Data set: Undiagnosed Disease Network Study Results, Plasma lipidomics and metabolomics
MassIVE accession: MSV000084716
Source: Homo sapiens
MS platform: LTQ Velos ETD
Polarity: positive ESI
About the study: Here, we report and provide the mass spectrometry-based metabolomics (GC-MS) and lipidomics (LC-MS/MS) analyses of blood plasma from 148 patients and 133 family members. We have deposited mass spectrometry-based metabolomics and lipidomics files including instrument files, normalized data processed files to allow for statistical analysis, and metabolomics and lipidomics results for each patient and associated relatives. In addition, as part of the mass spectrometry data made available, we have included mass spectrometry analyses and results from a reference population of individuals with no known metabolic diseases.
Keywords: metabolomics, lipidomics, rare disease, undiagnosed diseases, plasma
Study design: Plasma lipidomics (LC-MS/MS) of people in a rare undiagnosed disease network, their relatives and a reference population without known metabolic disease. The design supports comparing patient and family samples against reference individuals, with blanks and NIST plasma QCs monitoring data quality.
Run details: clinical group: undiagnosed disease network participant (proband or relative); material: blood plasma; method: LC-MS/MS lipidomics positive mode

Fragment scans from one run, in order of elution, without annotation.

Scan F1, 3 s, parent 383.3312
(135.0533,5),(157.0667,16),(163.1280,9),(172.9810,7),(229.2299,8),(239.1851,13),(247.2971,22),(257.3249,8),(285.3118,22),(299.1910,7),(301.2451,10),(323.1908,13),(323.9730,5),(325.1541,6),(347.3656,6),(355.4190,9),(365.2967,100),(366.3480,11)

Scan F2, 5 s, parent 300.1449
(81.0937,6),(114.0187,9),(160.1216,7),(190.1868,6),(214.9454,5),(217.1994,8),(218.8928,24),(224.2632,6),(226.1430,5),(232.1436,6),(236.7907,6),(240.0730,5),(242.0164,39),(243.1034,8),(255.7189,10),(257.2361,27),(282.2127,80),(283.1856,100)

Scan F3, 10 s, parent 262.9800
(105.0437,13),(129.0827,7),(132.1493,100),(146.1635,5),(149.1775,8),(165.1288,9),(178.8622,4),(181.0692,5),(205.1117,5),(206.1965,4),(221.1932,6),(235.1113,4),(244.2925,6),(245.2431,43)

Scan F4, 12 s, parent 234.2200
(128.9536,27),(234.2217,100)

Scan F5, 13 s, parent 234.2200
(124.0422,10),(128.8951,17),(149.1515,24),(171.0782,8),(172.2015,14),(176.2010,51),(179.1343,31),(194.0976,51),(200.1888,9),(208.8464,24),(217.2390,100),(217.9236,6),(224.1697,16)

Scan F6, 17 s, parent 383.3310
(107.1360,6),(135.0621,5),(163.1850,7),(175.1451,11),(177.2143,6),(213.2500,5),(225.2005,6),(247.2530,16),(253.2676,8),(295.1732,5),(299.0114,14),(301.1356,9),(323.1344,14),(324.1877,7),(325.2047,8),(355.3598,9),(365.3275,100),(366.2807,8)

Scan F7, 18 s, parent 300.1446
(129.0422,11),(133.1784,32),(135.1214,9),(138.9756,9),(186.0924,18),(204.2620,10),(214.8770,12),(219.0434,17),(227.1559,13),(239.1904,10),(241.2392,32),(242.0510,18),(243.1847,13),(255.2955,7),(258.0791,9),(281.2884,7),(282.2143,60),(283.2536,100)

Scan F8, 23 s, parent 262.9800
(104.9866,21),(128.9531,4),(132.0877,100),(165.0526,7),(189.1250,5),(205.0746,5),(217.2424,5),(221.8031,6),(245.2856,31)

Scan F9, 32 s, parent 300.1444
(139.1679,11),(160.2037,10),(184.9073,16),(195.2487,18),(196.0722,11),(200.0739,11),(204.8306,18),(215.0052,12),(226.2083,13),(240.2659,26),(241.0365,49),(242.0472,43),(242.7518,8),(255.8002,39),(264.0821,11),(282.2470,81),(283.2219,100),(284.2683,11)

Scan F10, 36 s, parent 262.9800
(105.0240,27),(132.1627,100),(149.1095,7),(151.0631,6),(165.0166,9),(180.8084,9),(203.1341,9),(205.1506,6),(220.9721,5),(227.1325,4),(245.2051,63)

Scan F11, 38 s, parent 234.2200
(128.9535,24),(234.2217,100)

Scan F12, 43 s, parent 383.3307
(81.0951,6),(163.1748,15),(175.1369,6),(191.2337,5),(211.1956,5),(239.2332,7),(247.2100,13),(253.1569,8),(257.3186,6),(271.1956,12),(285.1445,5),(301.1108,6),(302.1594,6),(322.9795,23),(324.1538,5),(325.2400,9),(365.2907,100),(366.2831,8)

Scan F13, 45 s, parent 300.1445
(97.0211,10),(109.0931,8),(143.1092,11),(147.1303,7),(151.1807,6),(155.0962,16),(177.1827,14),(179.0478,8),(184.1473,15),(198.9620,11),(214.9514,11),(238.0261,7),(240.0086,21),(240.9237,34),(255.1946,17),(268.1476,6),(282.2135,95),(283.2146,100)

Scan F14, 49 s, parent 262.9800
(105.0103,22),(132.0950,100),(146.1877,5),(165.0846,7),(177.0934,5),(180.9010,14),(203.1765,9),(217.1815,5),(245.1439,74)

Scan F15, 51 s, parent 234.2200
(128.9535,25),(234.2216,100)

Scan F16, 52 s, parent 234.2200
(129.0598,100),(147.1648,16),(177.1714,31),(179.1775,39),(190.1748,27),(192.9676,61),(199.0102,25),(216.1417,76),(217.1653,76)

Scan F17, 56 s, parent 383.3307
(107.0575,5),(145.1570,4),(149.1488,6),(157.1758,9),(175.2091,6),(197.2283,5),(213.1468,5),(219.2322,4),(271.2034,4),(285.0937,7),(293.0968,6),(299.1032,5),(301.1351,4),(323.1267,11),(347.2261,4),(365.2888,81),(366.1521,13),(383.3305,100)

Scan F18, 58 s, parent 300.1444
(95.0199,10),(113.1320,13),(142.0002,9),(154.0352,9),(186.0732,8),(188.0045,7),(199.1729,6),(228.1430,11),(241.1110,23),(242.2956,20),(243.0357,12),(259.0321,25),(264.2849,8),(265.1524,11),(276.0154,7),(282.2729,100),(283.1786,83),(283.8994,9)

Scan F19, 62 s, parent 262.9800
(104.9658,32),(121.1205,4),(132.0655,100),(164.9869,10),(203.0302,6),(204.9397,8),(244.0730,8),(245.1599,57)

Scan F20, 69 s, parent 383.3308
(81.0939,7),(157.1852,10),(163.1998,25),(213.2445,7),(219.2709,7),(225.2273,9),(229.1339,12),(247.2761,19),(253.1533,13),(285.0847,13),(299.0657,9),(301.1215,10),(313.2930,9),(323.0644,13),(325.1490,12),(327.1659,7),(340.1821,9),(365.3062,100)

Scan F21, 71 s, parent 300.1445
(109.0854,9),(129.0416,15),(156.9861,10),(171.0480,17),(183.0485,8),(193.0432,8),(221.1679,10),(237.2108,11),(240.9820,23),(242.0468,11),(249.2473,7),(254.0710,15),(255.2935,8),(256.0718,8),(272.2733,8),(274.8749,6),(282.3109,60),(283.1660,100)

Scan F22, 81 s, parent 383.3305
(135.1280,6),(157.0583,10),(161.1800,7),(163.2091,13),(191.1494,6),(243.2375,8),(247.2912,14),(283.2174,6),(285.2679,6),(299.1750,8),(300.9974,6),(311.0879,7),(322.9608,9),(325.3112,10),(341.1579,6),(355.4199,12),(365.3979,100),(366.3550,10)

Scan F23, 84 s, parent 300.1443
(129.0140,7),(135.1622,17),(178.9812,6),(200.1362,11),(210.0733,15),(214.8522,18),(218.8768,15),(237.2132,8),(241.0922,38),(255.3066,24),(256.1095,18),(259.1112,20),(263.1547,11),(264.2900,31),(268.3051,8),(271.1906,12),(272.1895,15),(283.2048,100)

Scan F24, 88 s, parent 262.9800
(104.9898,20),(128.9930,4),(132.1058,100),(164.9863,13),(179.0824,6),(180.9370,9),(207.0553,5),(221.1945,5),(244.3017,9),(245.2394,35)

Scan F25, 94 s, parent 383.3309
(107.1336,8),(157.0776,11),(163.1099,15),(201.2173,11),(239.2952,11),(243.2947,12),(247.2332,36),(271.2903,10),(285.2247,15),(287.1770,9),(301.0334,15),(323.0116,22),(325.2734,11),(327.1195,9),(340.8264,12),(355.3997,13),(365.3213,100),(366.2602,17)

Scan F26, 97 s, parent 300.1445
(160.9137,11),(162.0948,14),(169.2151,31),(174.0746,18),(215.0129,27),(216.2407,11),(229.1721,11),(240.2537,43),(241.1101,87),(243.0619,23),(252.2792,19),(254.1888,22),(257.1131,15),(258.9458,10),(265.0026,13),(272.0978,34),(282.1675,53),(283.2313,100)

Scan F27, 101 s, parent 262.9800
(104.9763,47),(132.1637,100),(132.9253,9),(149.1774,6),(165.0517,4),(175.1064,6),(177.1618,5),(178.9738,4),(180.9922,12),(219.0410,13),(227.1525,10),(245.2299,57)

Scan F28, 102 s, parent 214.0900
(99.0255,26),(155.1598,11),(156.9390,100),(161.1367,31),(172.1395,13)

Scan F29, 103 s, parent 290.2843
(125.0985,5),(128.9531,14),(135.0019,8),(137.1490,15),(153.1597,5),(172.1788,9),(205.0639,9),(216.1034,9),(218.9466,6),(223.1211,6),(227.1816,8),(231.1624,29),(232.2105,20),(232.9551,9),(255.1191,16),(272.2754,23),(273.2153,100),(274.2106,10)

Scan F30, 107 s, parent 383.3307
(107.0775,4),(157.1778,9),(159.0992,5),(173.1468,5),(175.1303,7),(215.1196,5),(247.2665,23),(253.2314,6),(267.2457,5),(281.2597,5),(293.0504,4),(301.1081,10),(323.1410,13),(338.9225,4),(341.3069,6),(355.3322,7),(365.2944,100),(366.3748,5)

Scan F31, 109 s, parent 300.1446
(127.0858,7),(140.0931,7),(168.0219,20),(200.1462,21),(212.1472,7),(214.9294,7),(224.0612,6),(226.1026,17),(227.1291,8),(240.1688,15),(241.9312,17),(256.2039,10),(258.0680,14),(258.9312,6),(262.0913,6),(276.8408,8),(282.2108,100),(283.2101,37)

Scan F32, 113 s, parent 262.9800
(105.0494,31),(120.9630,7),(128.9612,9),(132.1190,100),(161.0759,5),(163.1141,6),(165.0188,8),(181.0970,10),(189.1867,4),(203.1057,9),(206.0670,9),(217.2122,6),(245.1843,43),(246.0839,8)

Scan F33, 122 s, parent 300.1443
(83.0788,6),(137.1351,4),(160.1113,4),(198.2100,4),(212.2679,8),(214.0928,8),(218.2596,9),(219.1263,6),(225.1867,7),(241.1196,23),(256.2033,5),(258.1541,18),(258.9294,8),(268.1659,7),(282.1586,100),(283.1192,62)

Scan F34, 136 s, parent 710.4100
(675.3687,11),(692.5992,6),(693.4114,100),(701.5394,30)

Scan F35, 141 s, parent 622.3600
(587.2684,11),(604.6873,10),(605.3149,87),(613.3971,100),(614.3986,7)

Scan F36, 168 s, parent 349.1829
(188.2045,8),(191.2241,11),(200.9766,8),(209.1390,47),(210.1553,35),(210.9572,9),(229.0531,9),(266.9728,41),(271.2156,9),(275.1623,11),(295.6959,15),(303.3769,22),(306.1733,10),(316.2519,7),(317.2525,41),(331.3619,100),(332.3971,9),(341.3199,32)

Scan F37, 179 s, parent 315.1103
(85.1169,11),(212.2079,4),(255.1203,76),(256.2024,17),(268.9883,4),(283.0822,100),(287.1761,8),(297.1761,35)

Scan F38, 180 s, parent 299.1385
(199.1187,22),(207.1842,12),(212.1976,8),(213.0832,8),(236.9431,11),(238.2269,15),(239.1305,18),(240.2378,11),(253.2068,30),(255.2163,18),(257.0779,69),(258.1674,18),(263.1806,16),(267.2253,15),(271.1982,53),(276.3013,12),(281.0997,100),(282.1671,51)

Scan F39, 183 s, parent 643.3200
(251.7518,5),(322.7753,6),(323.8681,4),(517.4257,4),(532.2291,6),(546.8608,8),(561.4438,15),(570.4578,6),(576.2879,71),(584.0063,7),(585.2286,100),(599.6151,9),(605.4020,37),(623.4862,5),(632.0143,8),(634.5992,16),(635.3810,4)

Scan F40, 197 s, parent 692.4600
(221.0918,13),(285.6874,9),(309.1470,9),(547.2345,10),(569.2628,8),(576.5441,9),(591.2221,45),(591.9811,17),(605.7673,12),(620.4807,70),(634.8959,27),(635.5153,15),(643.9463,13),(649.5773,92),(650.2574,9),(672.3961,8),(675.4096,83),(684.0931,100)

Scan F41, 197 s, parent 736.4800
(221.0643,8),(265.1146,9),(278.7043,7),(309.2451,8),(353.1708,6),(547.0306,8),(591.2166,8),(613.4388,10),(620.3423,6),(635.2288,53),(635.9182,9),(664.4809,38),(678.9803,22),(693.5893,33),(718.8179,16),(719.4872,100),(727.9136,47),(728.5621,14)

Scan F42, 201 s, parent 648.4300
(177.0873,8),(221.1480,9),(263.7257,7),(285.7274,9),(300.3762,6),(307.7491,10),(343.3231,8),(547.4643,19),(576.4472,34),(590.9327,20),(599.7505,12),(605.4862,100),(613.5101,7),(628.1043,7),(631.4196,97),(636.8854,8),(637.5184,6),(639.9647,61)

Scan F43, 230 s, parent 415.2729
(117.0771,80),(119.0521,15),(295.1682,4),(354.9207,5),(357.1599,100),(397.2656,21)

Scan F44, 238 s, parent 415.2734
(117.0361,100),(119.0319,51),(133.0568,6),(271.1327,16),(295.1504,11),(355.2517,8),(357.1819,79),(369.3062,6),(379.2810,6),(397.2925,33)

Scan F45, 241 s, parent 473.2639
(329.6710,8),(335.0995,10),(349.3401,8),(357.1873,17),(371.2295,15),(373.4084,10),(386.2708,12),(413.2715,21),(414.2929,11),(415.2016,16),(417.2163,35),(427.3691,13),(432.2974,15),(437.3783,38),(454.3766,20),(455.3542,100),(456.2381,10),(464.3207,73)

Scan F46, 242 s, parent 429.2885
(133.0629,5),(199.8166,4),(341.0169,5),(357.8766,4),(359.0252,7),(369.2754,5),(371.1626,100),(411.3248,13)

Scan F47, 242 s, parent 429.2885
(117.0459,75),(341.1975,4),(369.3675,5),(371.1368,100),(393.4175,5),(411.3621,18)

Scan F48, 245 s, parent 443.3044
(117.0297,100),(383.3064,7),(384.3352,12),(385.1801,93),(425.2567,34),(426.2367,66)

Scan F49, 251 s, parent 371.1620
(133.1272,16),(177.1622,22),(216.2039,17),(234.2244,21),(244.1965,22),(258.2326,23),(259.1611,42),(260.2021,24),(268.1355,65),(274.3314,13),(283.1850,19),(288.2651,13),(311.2485,29),(313.2427,13),(327.2239,22),(353.2992,100),(354.1983,16),(355.0876,35)

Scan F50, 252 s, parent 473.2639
(281.0257,13),(303.2573,8),(357.1111,30),(391.3505,7),(395.1506,10),(401.1595,7),(413.4407,8),(414.4165,15),(415.1641,23),(416.4533,7),(417.2845,23),(419.2574,7),(427.1818,10),(437.4597,55),(441.2772,16),(448.9261,11),(455.4033,100),(464.3884,27)

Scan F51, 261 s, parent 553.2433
(465.1301,13),(466.1081,18),(466.7880,4),(472.5638,8),(481.0212,100),(481.7969,18),(493.0636,5),(495.1329,68),(506.2981,10),(535.2712,4),(543.6655,5),(544.5027,18)

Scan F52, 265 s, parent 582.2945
(195.0417,40),(313.1198,5),(369.1822,13),(439.1278,81),(495.1905,100)

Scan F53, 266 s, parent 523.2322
(371.2978,14),(385.3445,18),(386.0500,10),(433.1806,9),(435.7106,9),(445.1511,10),(451.5201,10),(463.0648,50),(465.1805,100),(469.9046,14),(477.2203,18),(483.8125,7),(487.3621,9),(491.3709,7),(504.5245,55),(505.5206,53),(514.5968,39),(517.5252,14)

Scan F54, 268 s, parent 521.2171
(104.1276,6),(121.1011,8),(128.9527,7),(133.0852,11),(135.1178,5),(167.1521,5),(177.1122,6),(252.2664,8),(264.2685,82),(265.2711,17),(279.9836,6),(280.2635,41),(357.1407,7),(418.3835,7),(446.3389,7),(465.8375,7),(502.4982,100),(503.5026,48)

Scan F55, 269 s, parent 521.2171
(264.2490,19),(280.3129,6),(428.8244,7),(474.4919,11),(502.4977,100),(503.4937,45),(504.3601,6)

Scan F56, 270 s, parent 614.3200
(299.8239,4),(352.7653,4),(527.2513,100),(551.8568,19),(561.6719,34),(602.6279,7),(608.1855,12)

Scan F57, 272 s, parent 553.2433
(466.3128,4),(495.2031,100),(506.6937,12),(544.2227,24)

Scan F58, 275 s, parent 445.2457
(117.0998,21),(245.1847,6),(313.2378,7),(315.3005,11),(333.1251,10),(358.8828,11),(369.2069,8),(385.2456,16),(387.3136,13),(391.2929,9),(399.2998,11),(399.9637,6),(404.1755,7),(409.3413,34),(422.0910,6),(427.3587,100),(428.9583,43),(436.7202,19)

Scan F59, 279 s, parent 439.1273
(194.9772,100),(245.1798,6),(283.0207,9),(313.0695,84),(327.1772,9),(357.1789,22),(382.9818,51),(421.2844,12)

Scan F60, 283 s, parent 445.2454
(183.1990,6),(243.2556,5),(257.7135,8),(297.3036,9),(374.3903,10),(382.3563,9),(384.2725,7),(385.0559,13),(387.3094,41),(391.4812,6),(399.4174,21),(405.1477,9),(409.2623,38),(426.3099,6),(427.3137,100),(428.1473,26),(429.1825,51),(436.8625,11)

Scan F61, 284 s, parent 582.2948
(133.0859,8),(195.0416,27),(313.1197,8),(369.1821,20),(439.1278,63),(495.1903,100)

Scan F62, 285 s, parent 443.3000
(117.0579,100),(384.4668,15),(385.3044,73),(425.3322,9),(434.2904,49),(434.9885,8)

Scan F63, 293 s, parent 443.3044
(117.0333,100),(384.1386,11),(385.1769,86),(434.2729,4)

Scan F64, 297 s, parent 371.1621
(85.0185,7),(191.1638,6),(209.1547,7),(211.2076,6),(251.1270,26),(279.1187,11),(281.2797,7),(297.0956,100),(311.2219,34),(312.3279,9),(314.2137,5),(315.1427,13),(325.1749,32),(327.2079,10),(343.1763,68),(353.2779,19)

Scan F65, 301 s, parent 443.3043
(117.0847,100),(385.2789,68)

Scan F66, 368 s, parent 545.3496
(273.7073,13),(315.0161,5),(349.9324,10),(415.3711,19),(438.9881,5),(444.7637,11),(458.4000,4),(478.0955,17),(478.7106,11),(499.3668,100),(527.5656,5),(539.9094,6)

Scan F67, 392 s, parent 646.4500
(102.0672,15),(124.0804,9),(131.0704,5),(133.0858,100),(155.0990,6),(177.1122,40),(199.1250,11),(221.1382,13)

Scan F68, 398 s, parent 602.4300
(102.0673,16),(124.0806,13),(131.0705,4),(133.0859,100),(146.0936,6),(155.0992,8),(175.0969,6),(177.1121,46),(199.1256,10),(221.1387,13)

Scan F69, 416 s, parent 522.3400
(104.1068,45),(105.1101,15),(184.0732,100),(185.0769,38),(186.0776,28),(504.3354,11),(522.3461,18)

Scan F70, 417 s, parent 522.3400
(184.0612,16),(185.0707,8),(186.0821,5),(503.3549,14),(504.3459,100)

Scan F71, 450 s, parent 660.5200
(131.0702,4),(133.0859,100),(134.0893,31),(135.0903,8),(177.1122,32),(178.1153,13),(179.1175,5),(221.1391,5),(460.2838,9),(461.2863,13)

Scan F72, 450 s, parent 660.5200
(459.2784,24),(460.2639,73),(461.2440,100),(546.8923,6),(643.3216,38)

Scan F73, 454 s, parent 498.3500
(104.1068,41),(105.1101,13),(184.0732,100),(185.0770,35),(186.0777,22),(479.3327,4),(480.3356,11),(498.3459,42)

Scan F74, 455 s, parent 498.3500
(104.1017,7),(184.0911,26),(185.0709,9),(479.3841,100),(480.3508,39)
